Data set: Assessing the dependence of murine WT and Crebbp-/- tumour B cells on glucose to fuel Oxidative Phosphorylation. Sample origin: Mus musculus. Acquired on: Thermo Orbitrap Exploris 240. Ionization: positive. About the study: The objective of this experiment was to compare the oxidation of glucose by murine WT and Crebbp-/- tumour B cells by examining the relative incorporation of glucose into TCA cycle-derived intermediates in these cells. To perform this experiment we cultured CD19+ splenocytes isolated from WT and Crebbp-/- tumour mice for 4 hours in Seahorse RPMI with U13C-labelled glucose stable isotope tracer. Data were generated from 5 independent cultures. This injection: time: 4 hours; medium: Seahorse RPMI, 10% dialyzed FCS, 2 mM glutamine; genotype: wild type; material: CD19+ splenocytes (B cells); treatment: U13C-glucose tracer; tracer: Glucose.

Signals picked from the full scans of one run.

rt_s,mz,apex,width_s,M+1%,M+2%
465,167.107,4.1e4,49,-,-
465,448.164,4.0e4,11,-,-
466,235.077,4.6e4,62,-,-
466,236.128,4.4e4,73,-,-
467,189.123,1.4e5,10,-,-
467,208.170,4.5e4,40,-,-
467,237.076,4.1e4,24,-,-
467,125.071,3.8e4,8,-,-
468,511.733,1.2e5,24,-,-
468,447.170,5.2e4,25,-,-
468,130.047,5.2e4,9,-,-
468,207.014,4.7e4,4,-,-
468,550.709,4.6e4,23,-,-
468,425.188,4.3e4,7,-,-
468,194.085,8.6e5,5,-,-
468,191.040,2.9e5,8,-,-
468,402.128,1.8e5,9,-,-
468,461.139,1.6e5,26,-,-
468,135.067,1.1e5,6,-,-
468,226.050,7.7e4,12,-,-
468,396.111,6.0e4,8,-,-
468,331.093,4.9e4,5,-,-
468,380.134,4.7e4,7,-,-
468,658.249,4.5e4,12,-,-
468,272.113,4.3e4,34,-,-
469,84.045,9.3e5,10,6,-
469,152.093,5.3e5,8,-,-
469,101.071,3.3e5,10,-,-
469,656.253,2.5e5,23,-,-
469,151.048,1.1e5,7,-,-
469,315.128,1.0e5,6,-,-
469,225.054,1.0e5,9,-,-
469,340.123,6.5e4,22,-,-
469,293.146,4.9e4,5,-,-
469,380.174,4.4e4,43,-,-
470,148.074,2.4e5,8,-,-
470,380.146,2.2e5,7,-,-
470,185.032,1.7e5,8,-,-
470,170.062,1.1e5,8,-,-
470,855.942,9.8e4,13,-,-
470,856.041,9.1e4,17,-,-
470,152.032,8.8e4,7,-,-
470,423.647,6.2e4,8,-,-
470,171.076,5.5e4,10,-,-
470,210.072,5.2e4,10,-,-
470,591.234,5.2e4,6,-,-
471,147.072,2.0e5,11,-,-
471,147.081,1.5e5,4,-,-
471,147.082,1.4e5,4,-,-
471,212.109,6.6e4,13,-,-
471,147.085,4.3e4,5,-,-
472,223.144,1.7e5,209,20,-
472,427.154,6.0e4,24,-,-
472,317.077,5.6e4,4,-,-
472,147.101,4.5e4,9,-,-
472,856.343,4.2e4,9,-,-
472,216.159,4.0e4,31,-,-
473,194.085,8.1e5,7,-,-
473,87.055,1.8e5,8,-,-
473,388.113,1.6e5,9,-,-
473,146.092,6.9e4,8,-,-
473,406.691,6.6e4,24,-,-
473,657.256,6.2e4,24,-,-
473,354.091,5.3e4,14,-,-
473,512.235,5.2e4,30,-,-
473,627.116,5.2e4,21,-,-
473,855.541,4.8e4,8,-,-
473,581.140,4.5e4,8,-,-
473,382.096,4.1e4,9,-,-
474,177.025,3.5e5,7,-,-
474,564.175,1.7e5,12,-,-
474,213.101,1.3e5,7,-,-
474,110.071,7.9e4,15,-,-
474,426.048,7.2e4,17,-,-
474,366.131,6.1e4,7,-,-
474,196.057,5.4e4,9,-,-
474,366.118,5.1e4,8,-,-
474,199.169,4.4e4,154,-,-
474,294.134,4.0e4,9,-,-
475,348.070,9.1e5,16,13,6
475,559.158,5.7e5,21,-,-
475,155.043,4.6e5,8,-,-
475,344.149,2.4e5,7,14,-
475,76.076,4.6e4,96,-,-
475,642.153,4.5e4,19,-,-
475,375.069,4.0e4,8,-,-
476,353.087,2.6e5,15,-,-
476,370.052,1.5e5,9,-,-
476,116.034,5.9e4,9,-,-
476,212.139,5.7e4,6,-,-
476,360.181,4.4e4,77,-,-
476,211.000,4.4e4,7,-,-
477,637.136,1.1e5,19,35,-
478,87.044,5.0e5,4,-,-
478,147.092,3.2e5,190,-,-
478,560.162,1.3e5,11,-,-
478,170.129,4.3e4,104,-,-
479,855.842,1.4e5,7,-,-
479,855.640,6.0e4,22,-,-
479,565.178,5.5e4,12,-,-
479,264.159,4.9e4,9,-,-
479,105.067,4.2e4,6,-,-
480,194.085,9.6e5,5,-,-
480,669.133,2.5e5,14,21,-
480,668.131,4.5e4,8,-,-
480,472.265,4.0e4,6,-,-
480,96.957,3.9e4,9,-,-
481,664.117,3.6e5,12,26,-
481,335.070,5.1e4,9,-,-
481,239.149,4.8e4,44,-,-
482,521.175,1.0e5,11,-,-
482,301.143,9.5e4,8,-,-
482,123.055,7.7e4,38,-,-
482,674.150,6.5e4,12,-,-
482,281.150,4.2e4,26,-,-
482,182.048,3.9e4,6,-,-
482,637.157,1.2e5,8,-,-
482,346.038,6.5e4,9,-,-
482,105.068,5.1e4,9,-,-
482,179.064,4.1e4,34,-,-
482,77.023,3.9e4,8,-,-
483,122.097,3.5e5,36,-,-
483,313.108,3.1e5,10,-,-
483,352.055,2.5e5,13,-,-
483,486.281,1.5e5,15,-,-
483,666.123,8.4e4,12,-,-
483,541.148,7.0e4,13,-,-
483,316.285,5.7e4,98,-,-
483,179.048,5.2e4,9,-,-
483,169.086,4.0e4,17,-,-
483,229.143,3.9e4,12,-,-
484,541.161,4.5e5,13,20,-
484,615.175,1.6e5,7,38,-
484,306.075,1.5e5,13,-,-
484,104.073,1.1e5,10,-,-
484,563.143,1.0e5,14,-,-
484,374.037,6.2e4,10,-,-
484,386.069,5.9e4,7,-,-
484,311.101,5.3e4,14,-,-
484,214.006,5.1e4,19,-,-
484,212.143,4.3e4,11,-,-
485,104.072,3.1e5,5,-,-
485,178.123,2.0e5,85,-,-
485,346.047,1.8e5,10,-,-
485,144.982,1.4e5,91,-,-
485,309.089,1.0e5,10,-,-
485,226.993,6.1e4,41,-,-
485,342.202,4.1e4,12,-,-
485,653.122,3.9e4,5,-,-
485,329.280,3.9e4,47,-,-
485,855.741,3.8e4,7,-,-
486,335.090,7.4e4,10,-,-
486,477.114,6.2e4,10,-,-
486,524.196,4.6e4,8,-,-
486,173.117,4.5e4,40,-,-
486,299.258,4.3e4,97,-,-
487,84.044,7.6e5,5,-,-
487,192.024,4.9e5,6,-,-
487,148.056,1.3e5,6,-,-
487,202.107,5.7e4,55,-,-
487,177.033,5.7e4,10,-,-
487,132.056,5.1e4,9,-,-
487,172.152,4.7e4,45,-,-
487,101.060,4.2e4,10,-,-
488,493.091,9.2e4,11,-,-
488,587.249,8.2e4,25,-,-
488,211.057,7.6e4,15,-,-
488,345.084,5.8e4,19,-,-
489,151.070,1.6e5,6,-,-
489,126.103,1.3e5,4,-,-
489,252.049,7.2e4,13,-,-
489,143.082,4.1e4,30,-,-
489,237.185,4.1e4,8,-,-
490,226.038,1.9e5,10,-,-
490,212.053,9.1e4,11,-,-
490,464.136,6.6e4,7,-,-
490,304.595,5.2e4,16,-,-
490,168.044,4.8e4,4,-,-
491,170.042,2.3e5,9,-,-
491,339.078,1.6e5,10,36,-
491,295.114,1.2e5,7,-,-
491,107.053,9.7e4,8,-,-
491,355.043,8.0e4,12,-,-
491,301.147,6.2e4,8,-,-
491,131.034,5.3e4,10,-,-
491,437.126,4.6e4,7,-,-
491,686.201,4.2e4,52,-,-
492,118.086,7.2e5,16,-,-
492,106.050,5.0e5,8,-,-
492,333.061,2.7e5,9,14,-
492,317.083,2.7e5,7,18,17
492,76.039,2.6e5,8,-,-
492,227.034,2.1e5,14,-,-
492,361.060,1.5e5,11,-,-
492,381.130,1.4e5,10,-,-
492,339.065,1.4e5,11,-,-
492,317.096,9.5e4,7,-,-
492,416.028,9.4e4,14,-,-
492,530.271,7.6e4,13,-,-
492,370.004,6.1e4,6,-,-
492,225.123,5.7e4,148,-,-
492,381.118,5.6e4,12,-,-
492,394.189,5.3e4,31,-,-
492,424.139,4.9e4,7,-,-
492,550.153,4.7e4,8,-,-
492,361.183,4.6e4,8,-,-
492,136.087,4.2e4,40,-,-
492,294.134,4.1e4,13,-,-
492,77.070,4.1e4,8,-,-
492,266.139,3.9e4,7,-,-
493,192.024,6.1e5,8,11,-
493,480.114,2.2e5,8,23,-
493,403.112,2.0e5,13,22,-
493,149.058,1.5e5,9,-,-
493,238.045,1.2e5,7,-,-
493,528.171,9.5e4,9,-,-
493,220.133,8.4e4,267,-,-
493,238.107,7.9e4,30,-,-
493,149.067,7.6e4,11,-,-
493,207.998,7.2e4,10,-,-
493,290.072,7.2e4,11,-,-
493,227.200,6.4e4,77,-,-
493,405.173,5.5e4,10,-,-
493,422.185,5.0e4,33,-,-
493,308.197,4.7e4,35,-,-
493,400.104,4.6e4,7,-,-
493,425.188,4.3e4,7,-,-
493,318.155,4.1e4,10,-,-
493,123.100,4.0e4,53,-,-
493,328.202,3.9e4,7,-,-
494,216.063,2.5e5,8,-,-
494,502.096,1.1e5,8,-,-
494,327.008,1.0e5,107,-,-
494,544.148,1.0e5,10,-,-
494,243.134,5.8e4,25,-,-
494,566.131,5.0e4,11,-,-
494,185.117,4.9e4,60,-,-
494,370.186,4.9e4,22,-,-
494,449.133,4.6e4,7,-,-
494,151.123,4.1e4,11,-,-
494,126.055,4.0e4,27,-,-
494,427.151,9.8e4,7,-,-
494,249.016,6.2e4,8,-,-
494,272.113,5.1e4,55,-,-
494,388.342,5.1e4,62,-,-
494,169.097,5.0e4,13,-,-
494,154.044,4.6e4,24,-,-
494,331.111,3.8e4,7,-,-
495,397.095,8.7e4,17,-,-
495,233.038,5.0e4,19,-,-
495,236.081,4.6e4,22,-,-
495,309.129,4.1e4,6,-,-
495,185.128,4.0e4,54,-,-
496,252.049,5.6e4,9,-,-
496,227.139,5.4e4,29,-,-
496,234.085,4.2e4,8,-,-
497,329.149,4.0e5,8,13,-
497,406.691,1.0e5,9,-,-
497,353.109,7.1e4,9,-,-
497,375.091,6.5e4,6,-,-
497,175.133,5.5e4,51,-,-
498,511.733,1.2e5,7,34,-
498,251.054,9.4e4,50,-,-
498,291.069,8.8e4,9,-,-
498,228.037,7.0e4,8,-,-
498,212.075,5.6e4,20,-,-
498,197.154,4.1e4,190,-,-
499,461.139,1.4e5,10,-,-
499,656.253,1.2e5,8,32,-
499,325.610,7.3e4,9,-,-
499,401.195,6.7e4,13,-,-
499,383.205,5.2e4,41,-,-
499,225.148,4.6e4,51,-,-
499,568.185,4.0e4,7,-,-
500,212.100,6.5e5,12,-,-
500,178.009,2.9e5,5,-,-
500,212.107,1.3e5,17,-,-
500,216.066,7.3e4,19,-,-
500,495.121,6.9e4,5,-,-
500,281.057,5.4e4,5,-,-
500,319.045,5.3e4,7,-,-
500,513.139,4.5e4,10,-,-
500,148.095,3.9e4,47,-,-
501,367.140,9.2e5,7,14,-
501,417.143,3.3e5,8,15,-
501,284.033,2.3e5,11,-,-
501,427.106,2.1e5,6,-,-
501,389.121,1.2e5,5,-,-
501,222.029,1.0e5,10,-,-
501,311.599,8.6e4,7,-,-
501,213.185,4.9e4,47,-,-
501,156.042,4.6e4,7,-,-
501,253.216,3.9e4,8,-,-
502,473.139,2.8e5,7,-,-
502,185.071,1.3e5,10,-,-
502,855.943,5.7e4,14,-,-
502,355.058,5.6e4,10,-,-
502,269.248,5.3e4,45,-,-
502,323.175,4.3e4,6,-,-
503,361.075,1.9e5,9,-,-
503,339.093,1.6e5,7,-,-
503,246.156,9.6e4,9,-,-
503,212.052,7.5e4,31,-,-
503,108.081,6.6e4,48,-,-
503,96.064,6.3e4,118,-,-
503,125.000,4.6e4,9,-,-
503,465.984,4.0e4,6,-,-
504,212.088,4.2e5,18,-,-
504,263.050,1.4e5,9,-,-
504,339.080,7.0e4,7,-,-
504,242.158,5.1e4,99,-,-
504,184.108,4.8e4,7,-,-
504,366.024,4.8e4,8,-,-
504,174.112,3.9e4,132,-,-
505,340.028,3.4e5,9,-,-
505,74.024,1.6e5,8,-,-
505,184.080,1.1e5,8,-,-
505,488.095,8.7e4,8,-,-
505,472.118,6.4e4,9,-,-
505,176.103,6.0e4,6,-,-
505,150.067,5.6e4,6,-,-
505,252.049,5.3e4,21,-,-
505,146.081,4.8e4,50,-,-
505,264.159,4.1e4,51,-,-
506,118.086,7.3e5,14,-,-
506,162.076,2.0e5,10,-,-
506,213.018,1.3e5,17,-,-
506,345.133,1.1e5,8,-,-
506,425.045,5.1e4,13,-,-
506,267.082,4.3e4,5,-,-
506,112.076,4.3e4,159,-,-
507,116.034,4.3e5,8,-,-
507,305.029,4.0e5,9,15,-
507,122.097,3.5e5,178,-,-
507,289.052,2.3e5,9,-,-
507,438.067,1.9e5,7,32,-
507,311.034,1.6e5,10,-,-
507,156.027,1.4e5,7,-,-
507,134.048,6.6e4,6,-,-
507,311.046,6.5e4,6,-,-
507,538.100,5.8e4,10,-,-
507,86.097,5.8e4,14,-,-
507,386.088,4.6e4,6,-,-
508,95.061,8.3e5,38,-,-
508,135.048,6.4e5,4,13,17
508,212.023,1.5e5,10,-,-
508,422.089,1.4e5,7,34,-
508,500.140,7.8e4,6,-,-
508,134.048,6.4e4,9,-,-
508,193.983,5.8e4,14,-,-
508,289.064,5.3e4,4,-,-
508,522.122,4.6e4,7,-,-
508,154.086,3.9e4,65,-,-
508,333.028,1.3e5,10,-,-
508,516.117,1.1e5,9,-,-
508,460.049,7.7e4,7,-,-
508,297.587,7.1e4,7,-,-
508,482.031,4.8e4,6,-,-
509,178.009,6.8e5,12,8,-
509,389.097,2.5e5,13,18,-
509,197.041,9.6e4,16,-,-
509,383.080,8.6e4,16,-,-
510,367.102,8.6e4,15,-,-
510,245.113,8.5e4,9,-,-
510,286.238,4.5e4,48,-,-
510,72.081,4.3e4,63,-,-
510,265.118,3.9e4,121,-,-
511,358.122,2.2e5,8,14,-
511,336.140,1.9e5,7,15,-
511,219.023,6.7e4,13,-,-
511,199.990,6.6e4,13,-,-
511,302.139,5.0e4,186,-,-
511,254.045,4.4e4,17,-,-
512,235.000,7.6e4,13,-,-
517,450.158,7.9e4,9,-,-
517,245.074,4.5e4,8,-,-
518,583.277,3.9e4,27,-,-
519,600.284,1.4e5,29,-,-
520,118.086,6.9e5,6,-,-
520,209.069,6.0e4,70,-,-
520,205.082,4.9e4,9,-,-
521,406.202,1.0e5,34,-,-
521,489.115,1.0e5,8,-,-
521,560.079,5.7e4,9,-,-
522,343.165,1.4e5,31,-,-
522,502.728,1.2e5,30,-,-
522,212.033,8.6e4,26,-,-
522,231.098,1.5e5,8,-,-
522,339.621,9.6e4,37,-,-
522,92.071,8.7e4,60,-,-
522,400.888,7.1e4,14,-,-
523,261.121,1.2e5,35,-,-
523,407.192,4.6e4,29,-,-
524,263.146,1.5e5,43,-,-
524,404.161,1.3e5,25,-,-
524,434.039,5.3e4,30,-,-
524,252.049,3.9e4,6,-,-
525,118.086,7.2e5,14,-,-
525,200.128,4.3e4,46,-,-
525,467.147,4.0e4,22,-,-
